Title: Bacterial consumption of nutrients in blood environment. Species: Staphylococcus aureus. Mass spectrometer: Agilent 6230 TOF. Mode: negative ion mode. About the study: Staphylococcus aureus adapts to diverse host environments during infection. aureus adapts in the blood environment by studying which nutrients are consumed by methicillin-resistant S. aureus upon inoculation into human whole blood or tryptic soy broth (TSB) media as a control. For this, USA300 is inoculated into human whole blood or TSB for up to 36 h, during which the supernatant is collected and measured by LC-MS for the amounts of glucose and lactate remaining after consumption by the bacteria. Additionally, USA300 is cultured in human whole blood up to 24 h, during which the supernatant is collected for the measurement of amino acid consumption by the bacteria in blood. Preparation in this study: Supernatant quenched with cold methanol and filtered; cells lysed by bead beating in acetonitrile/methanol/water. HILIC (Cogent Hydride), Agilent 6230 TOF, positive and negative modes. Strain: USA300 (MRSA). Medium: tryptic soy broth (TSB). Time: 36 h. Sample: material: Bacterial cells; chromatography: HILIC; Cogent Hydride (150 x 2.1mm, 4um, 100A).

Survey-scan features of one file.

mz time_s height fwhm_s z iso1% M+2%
513.257 687 1.2e4 7 - - -
721.357 687 1.1e4 4 - - -
499.237 687 1.1e4 7 - - -
544.289 687 1.0e4 7 - - -
638.316 687 9.9e3 11 - - -
593.310 687 7.7e3 4 - - -
606.316 687 6.5e3 7 - - -
772.419 687 6.3e3 4 - - -
521.285 688 5.0e4 12 1 36 -
429.197 688 4.9e4 5 - - -
324.166 688 4.8e4 5 - - -
568.297 688 4.0e4 4 - - -
354.177 688 3.6e4 6 - - -
503.226 688 2.7e4 8 - - -
459.208 688 2.6e4 5 - - -
480.238 688 2.5e4 6 - - -
490.276 688 2.4e4 4 - - -
534.302 688 2.3e4 6 - - -
510.252 688 2.3e4 10 - - -
365.195 688 2.1e4 8 - - -
409.219 688 2.0e4 5 - - -
591.315 688 2.0e4 4 - - -
607.295 688 1.9e4 5 - - -
583.314 688 1.7e4 8 - - -
473.231 688 1.6e4 8 - - -
491.268 688 1.6e4 12 - - -
274.140 688 1.5e4 5 - - -
492.269 688 1.5e4 4 - - -
383.186 688 1.5e4 4 - - -
717.397 688 1.2e4 9 - - -
1055.608 688 1.1e4 12 1 53 -
472.276 688 1.0e4 5 - - -
745.389 688 9.8e3 15 - - -
623.333 688 9.6e3 4 - - -
630.359 688 9.2e3 4 - - -
718.391 688 7.6e3 7 - - -
441.208 688 7.4e3 22 - - -
703.377 688 7.1e3 10 - - -
538.276 688 6.6e3 6 - - -
343.233 689 5.3e4 5 - - -
644.342 689 3.8e4 5 - - -
656.380 689 3.4e4 4 1 55 -
713.402 689 3.1e4 5 1 60 30
416.249 689 2.2e4 10 - - -
351.178 689 2.1e4 16 - - -
658.360 689 2.0e4 10 1 63 33
631.355 689 1.9e4 6 - - -
379.208 689 1.7e4 4 - - -
482.239 689 1.6e4 8 - - -
386.238 689 1.5e4 8 - - -
476.246 689 8.1e3 5 - - -
136.864 689 6.2e3 9 - - -
558.317 690 3.5e4 8 - - -
245.061 690 3.1e4 4 - - -
571.299 690 2.9e4 5 - - -
84.008 690 2.3e4 22 - - -
628.351 690 1.5e4 12 1 57 -
160.975 690 1.4e4 5 - - -
159.979 690 1.4e4 4 - - -
148.948 690 1.0e4 4 - - -
313.050 690 1.0e4 4 - - -
573.307 690 9.1e3 12 - - -
459.276 691 3.5e4 4 - - -
327.065 691 3.0e4 6 - - -
426.270 691 2.9e4 6 1 27 -
447.258 691 1.4e4 4 - - -
810.448 691 1.2e4 13 1 48 -
351.085 691 9.8e3 25 - - -
395.052 691 8.7e3 4 - - -
216.935 691 7.9e3 4 - - -
937.524 691 7.7e3 4 - - -
244.164 691 6.3e3 6 - - -
614.334 692 4.0e4 14 1 41 -
310.151 692 3.3e4 6 - - -
267.056 692 3.1e4 10 - - -
367.175 692 2.1e4 8 1 25 -
215.138 692 2.0e4 9 - - -
753.433 692 1.5e4 8 1 52 -
410.235 692 1.2e4 4 - - -
665.339 692 1.1e4 5 - - -
601.286 692 8.4e3 7 - - -
389.039 692 7.2e3 5 - - -
519.256 692 6.9e3 9 - - -
421.223 693 4.8e4 7 1 31 11
203.055 693 4.6e4 8 - - -
174.954 693 4.3e4 7 - - -
523.265 693 4.1e4 8 1 30 -
299.169 693 3.5e4 8 - - -
391.166 693 2.9e4 6 - - -
364.197 693 2.8e4 7 - - -
275.054 693 2.4e4 7 - - -
355.233 693 2.1e4 6 - - -
442.262 693 1.6e4 17 - - -
205.054 693 1.5e4 9 - - -
343.043 693 1.5e4 6 - - -
263.171 693 1.5e4 8 - - -
242.942 693 1.5e4 6 - - -
189.040 693 1.1e4 8 - - -
216.059 693 1.0e4 7 - - -
605.255 693 9.9e3 4 - - -
